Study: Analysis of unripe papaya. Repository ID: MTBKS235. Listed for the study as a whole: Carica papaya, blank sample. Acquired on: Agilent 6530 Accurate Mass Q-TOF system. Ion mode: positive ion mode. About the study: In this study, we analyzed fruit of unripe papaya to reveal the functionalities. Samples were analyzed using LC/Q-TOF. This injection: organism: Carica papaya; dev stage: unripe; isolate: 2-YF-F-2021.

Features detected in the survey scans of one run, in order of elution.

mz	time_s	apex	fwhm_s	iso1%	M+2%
223.986	936	1.8e3	6	-	-
140.953	937	1.5e3	38	-	-
152.068	937	2.8e3	5	-	-
193.142	937	1.4e3	5	-	-
336.102	937	1.4e3	5	-	-
314.119	937	1.2e3	5	-	-
182.975	938	1.2e3	2	-	-
223.990	939	1.2e3	1	-	-
182.968	940	1.3e3	3	-	-
114.090	941	2.1e3	24	-	-
225.074	941	1.9e3	4	-	-
195.086	942	1.8e3	5	-	-
130.965	942	1.3e3	2	-	-
404.152	942	2.2e3	4	22	-
128.023	943	1.2e3	19	-	-
130.961	944	1.2e3	6	-	-
508.126	944	1.5e3	6	34	-
283.073	946	2.0e3	5	-	-
371.142	947	3.3e3	8	-	-
192.063	947	3.2e3	9	-	-
392.071	948	1.7e3	8	-	-
377.100	948	1.2e3	8	-	-
153.032	948	1.2e3	17	-	-
182.972	948	1.3e3	10	-	-
153.948	949	1.2e3	13	-	-
143.002	949	1.9e3	2	-	-
238.178	952	1.2e3	5	-	-
227.089	953	1.7e3	4	-	-
137.058	954	1.7e3	5	-	-
193.143	954	1.2e3	2	-	-
321.091	954	1.5e3	5	-	-
293.096	955	1.7e3	5	-	-
158.001	955	1.8e3	4	-	-
288.142	955	3.1e3	5	-	-
309.071	956	1.6e3	5	-	-
112.006	957	2.5e3	121	-	-
316.206	957	1.5e3	2	-	-
316.208	959	2.6e3	6	-	-
256.315	959	2.4e3	8	15	-
129.021	959	1.2e3	5	-	-
